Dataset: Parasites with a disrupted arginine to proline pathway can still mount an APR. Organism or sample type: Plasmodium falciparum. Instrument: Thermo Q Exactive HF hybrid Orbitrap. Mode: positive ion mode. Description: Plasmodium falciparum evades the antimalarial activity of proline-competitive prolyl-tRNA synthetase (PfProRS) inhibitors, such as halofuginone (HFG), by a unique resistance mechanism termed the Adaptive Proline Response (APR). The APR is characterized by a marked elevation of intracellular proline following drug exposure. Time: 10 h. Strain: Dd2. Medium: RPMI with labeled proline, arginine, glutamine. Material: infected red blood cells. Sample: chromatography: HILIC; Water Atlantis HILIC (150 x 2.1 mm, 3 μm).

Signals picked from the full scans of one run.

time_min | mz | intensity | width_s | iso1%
2.09 | 109.101 | 6.6e5 | 5 | -
2.09 | 221.138 | 5.1e5 | 2 | -
2.10 | 336.325 | 1.5e6 | 2 | 26
2.10 | 235.190 | 1.0e6 | 2 | -
2.10 | 279.180 | 6.8e5 | 2 | -
2.10 | 394.352 | 6.5e5 | 2 | 26
2.10 | 166.086 | 4.8e5 | 2 | -
2.10 | 277.237 | 4.5e5 | 2 | -
2.10 | 121.101 | 4.0e5 | 3 | -
2.10 | 294.263 | 4.0e5 | 2 | -
2.10 | 354.248 | 3.8e5 | 2 | -
2.10 | 181.122 | 3.5e5 | 3 | -
2.10 | 183.078 | 2.6e6 | 2 | 5
2.10 | 195.088 | 2.2e6 | 5 | 9
2.10 | 476.263 | 1.1e6 | 1 | -
2.10 | 101.060 | 1.1e6 | 2 | -
2.10 | 293.195 | 9.5e5 | 2 | 15
2.10 | 235.154 | 8.6e5 | 2 | -
2.10 | 153.077 | 7.2e5 | 5 | -
2.10 | 97.065 | 6.7e5 | 7 | -
2.10 | 368.263 | 5.6e5 | 2 | -
2.10 | 200.201 | 4.8e5 | 2 | -
2.10 | 310.222 | 4.0e5 | 2 | -
2.10 | 155.047 | 3.6e5 | 2 | -
2.10 | 490.243 | 3.5e5 | 4 | -
2.10 | 352.305 | 3.4e5 | 2 | -
2.10 | 370.331 | 3.4e5 | 2 | -
2.11 | 328.320 | 2.9e6 | 2 | 18
2.11 | 279.093 | 2.6e6 | 2 | 19
2.11 | 315.133 | 2.5e6 | 2 | 18
2.11 | 255.112 | 2.4e6 | 2 | -
2.11 | 172.169 | 2.2e6 | 2 | 9
2.11 | 326.305 | 1.7e6 | 2 | 18
2.11 | 123.081 | 1.7e6 | 5 | -
2.11 | 297.132 | 1.5e6 | 2 | 17
2.11 | 214.180 | 1.1e6 | 2 | 17
2.11 | 361.138 | 1.0e6 | 2 | 22
2.11 | 172.133 | 9.2e5 | 5 | -
2.11 | 375.154 | 8.5e5 | 2 | 18
2.11 | 329.149 | 7.6e5 | 2 | 21
2.11 | 377.170 | 7.2e5 | 2 | 18
2.11 | 380.336 | 7.2e5 | 2 | -
2.11 | 183.101 | 6.7e5 | 8 | -
2.11 | 282.278 | 6.5e5 | 2 | 18
2.11 | 115.075 | 6.5e5 | 3 | -
2.11 | 155.106 | 6.1e5 | 5 | -
2.11 | 167.106 | 6.0e5 | 5 | -
2.11 | 141.091 | 5.9e5 | 3 | -
2.11 | 283.143 | 5.9e5 | 2 | -
2.11 | 438.378 | 5.6e5 | 2 | -
2.11 | 153.091 | 5.6e5 | 7 | -
2.11 | 298.273 | 5.5e5 | 2 | -
2.11 | 345.144 | 5.4e5 | 2 | -
2.11 | 424.362 | 5.3e5 | 2 | 26
2.11 | 361.175 | 5.2e5 | 2 | 29
2.11 | 413.195 | 5.0e5 | 2 | -
2.11 | 347.159 | 4.9e5 | 2 | -
2.11 | 296.258 | 4.8e5 | 2 | -
2.11 | 343.187 | 4.7e5 | 2 | -
2.11 | 427.174 | 4.5e5 | 2 | -
2.11 | 211.169 | 4.5e5 | 2 | -
2.11 | 324.289 | 4.5e5 | 2 | -
2.11 | 169.086 | 4.3e5 | 6 | -
2.11 | 407.180 | 4.1e5 | 2 | -
2.11 | 558.243 | 4.0e5 | 2 | -
2.11 | 137.096 | 4.0e5 | 6 | -
2.11 | 391.149 | 3.9e5 | 2 | -
2.11 | 267.158 | 3.7e5 | 5 | -
2.11 | 193.159 | 3.7e5 | 2 | -
2.11 | 476.191 | 3.6e5 | 2 | -
2.11 | 460.196 | 3.6e5 | 2 | -
2.11 | 256.227 | 3.6e5 | 2 | -
2.11 | 200.164 | 3.6e5 | 2 | -
2.11 | 443.169 | 3.5e5 | 2 | -
2.11 | 271.075 | 3.4e5 | 2 | -
2.11 | 301.118 | 3.1e6 | 2 | 19
2.11 | 226.180 | 2.4e6 | 2 | 17
2.11 | 244.190 | 2.1e6 | 2 | 14
2.11 | 181.026 | 1.9e6 | 2 | 7
2.11 | 333.144 | 1.7e6 | 2 | 20
2.11 | 603.534 | 9.8e5 | 2 | 42
2.11 | 107.070 | 8.5e5 | 2 | -
2.11 | 577.518 | 6.7e5 | 2 | 45
2.11 | 601.518 | 6.4e5 | 2 | 52
2.11 | 95.085 | 6.1e5 | 3 | -
2.11 | 89.060 | 5.5e5 | 2 | -
2.11 | 212.164 | 5.2e5 | 2 | -
2.11 | 229.143 | 5.1e5 | 2 | -
2.11 | 251.164 | 4.9e5 | 3 | -
2.11 | 575.502 | 4.8e5 | 2 | 36
2.11 | 242.211 | 3.9e5 | 2 | -
2.11 | 212.092 | 3.5e5 | 3 | -
2.12 | 171.149 | 1.6e6 | 8 | -
2.12 | 313.273 | 7.2e5 | 3 | -
2.12 | 285.046 | 5.8e5 | 11 | -
2.12 | 501.053 | 4.9e5 | 10 | -
2.12 | 391.052 | 3.9e5 | 10 | -
2.12 | 211.133 | 1.2e6 | 9 | 12
2.12 | 217.107 | 4.2e5 | 4 | -
2.12 | 147.931 | 1.8e6 | 3 | -
2.12 | 149.931 | 1.7e6 | 3 | -
2.12 | 188.957 | 1.7e6 | 3 | -
2.12 | 190.957 | 1.6e6 | 3 | -
2.13 | 339.288 | 4.8e5 | 4 | 25
2.13 | 207.159 | 1.6e6 | 8 | -
2.14 | 647.695 | 3.5e5 | 4 | 39
2.14 | 216.085 | 9.5e5 | 11 | 11
2.14 | 118.065 | 7.8e5 | 19 | -
2.15 | 158.027 | 1.8e6 | 4 | -
2.15 | 141.000 | 6.7e5 | 7 | -
2.15 | 728.168 | 9.7e5 | 5 | 45
2.15 | 369.351 | 4.0e5 | 4 | -
2.15 | 647.193 | 3.7e5 | 6 | -
2.16 | 229.143 | 4.6e5 | 6 | -
2.19 | 187.225 | 1.1e6 | 9 | -
2.19 | 236.114 | 3.4e5 | 11 | -
2.20 | 338.049 | 1.4e6 | 11 | -
2.20 | 446.053 | 8.8e5 | 11 | -
2.20 | 713.065 | 8.2e5 | 12 | 13
2.20 | 444.056 | 7.5e5 | 12 | -
2.20 | 336.052 | 7.0e5 | 11 | -
2.20 | 711.068 | 6.9e5 | 12 | -
2.20 | 499.056 | 5.6e5 | 11 | -
2.20 | 448.050 | 5.5e5 | 12 | -
2.20 | 179.040 | 4.8e5 | 11 | -
2.20 | 497.059 | 4.5e5 | 10 | -
2.20 | 717.059 | 3.8e5 | 12 | -
2.20 | 709.071 | 3.7e5 | 12 | 13
2.20 | 393.049 | 3.5e5 | 11 | -
2.20 | 287.043 | 3.4e5 | 10 | -
2.20 | 250.987 | 2.3e6 | 6 | 3
2.20 | 340.046 | 1.1e6 | 11 | -
2.20 | 177.043 | 4.7e5 | 12 | -
2.20 | 342.043 | 4.3e5 | 12 | -
2.24 | 250.987 | 2.5e6 | 2 | -
2.28 | 250.987 | 2.6e6 | 2 | -
2.32 | 250.987 | 2.4e6 | 4 | -
2.32 | 186.221 | 3.1e6 | 4 | -
2.32 | 265.003 | 1.6e6 | 3 | -
2.33 | 171.149 | 6.3e5 | 3 | -
2.36 | 74.096 | 7.2e5 | 4 | -
2.37 | 265.003 | 1.6e6 | 4 | -
2.37 | 158.027 | 8.1e5 | 2 | -
2.38 | 460.268 | 1.2e6 | 9 | 27
2.39 | 196.169 | 2.8e6 | 21 | -
2.39 | 701.617 | 4.1e5 | 8 | 48
2.39 | 158.027 | 9.2e5 | 2 | -
2.40 | 186.221 | 2.1e6 | 1 | -
2.40 | 100.075 | 2.9e6 | 8 | -
2.41 | 102.128 | 1.5e6 | 8 | -
2.41 | 153.077 | 4.3e5 | 4 | -
2.43 | 195.088 | 1.5e6 | 2 | -
2.43 | 74.096 | 8.1e5 | 2 | -
2.44 | 158.027 | 8.5e5 | 3 | -
2.46 | 74.096 | 7.6e5 | 2 | -
2.46 | 195.088 | 2.3e6 | 2 | -
2.48 | 158.027 | 8.4e5 | 4 | -
2.48 | 197.173 | 4.4e5 | 12 | -
2.49 | 102.128 | 2.5e6 | 4 | -
2.49 | 195.087 | 2.9e6 | 2 | 10
2.49 | 125.090 | 1.8e6 | 6 | 3
2.49 | 250.987 | 1.7e6 | 4 | -
2.49 | 153.077 | 9.2e5 | 2 | 7
2.49 | 74.096 | 8.8e5 | 3 | -
2.50 | 196.169 | 3.0e6 | 7 | -
2.50 | 100.075 | 2.9e6 | 6 | -
2.50 | 199.180 | 6.9e5 | 2 | -
2.50 | 666.132 | 4.4e5 | 12 | -
2.51 | 448.232 | 7.4e5 | 3 | 29
2.51 | 183.078 | 4.3e5 | 2 | -
2.51 | 195.088 | 2.4e6 | 2 | -
2.51 | 199.180 | 1.1e6 | 1 | 10
2.51 | 315.133 | 6.6e5 | 2 | 20
2.52 | 681.648 | 1.3e6 | 2 | 44
2.52 | 301.117 | 1.2e6 | 4 | 17
2.52 | 172.169 | 8.7e5 | 2 | 10
2.52 | 326.304 | 5.7e5 | 2 | 22
2.52 | 193.159 | 3.7e5 | 2 | -
2.52 | 186.221 | 2.2e6 | 1 | -
2.52 | 300.289 | 2.0e6 | 2 | 17
2.52 | 226.180 | 1.9e6 | 1 | 16
2.52 | 214.180 | 1.4e6 | 2 | 13
2.52 | 328.320 | 9.0e5 | 2 | 24
2.52 | 333.144 | 7.9e5 | 4 | 23
2.52 | 201.232 | 7.7e5 | 9 | -
2.52 | 191.128 | 3.4e5 | 2 | -
2.53 | 244.190 | 1.8e6 | 2 | 15
2.53 | 199.188 | 1.5e6 | 3 | 6
2.53 | 211.133 | 8.8e5 | 3 | 11
2.53 | 131.107 | 4.8e5 | 3 | 8
2.53 | 229.143 | 4.4e5 | 2 | 13
2.53 | 200.164 | 3.8e5 | 3 | -
2.53 | 224.185 | 7.0e5 | 3 | 12
2.54 | 279.093 | 6.9e5 | 3 | 23
2.54 | 212.164 | 3.7e5 | 3 | -
2.54 | 158.027 | 8.9e5 | 1 | -
2.54 | 171.149 | 6.8e5 | 5 | -
2.55 | 201.232 | 8.5e5 | 8 | 15
2.55 | 74.096 | 8.5e5 | 2 | -
2.58 | 196.169 | 2.8e6 | 3 | -
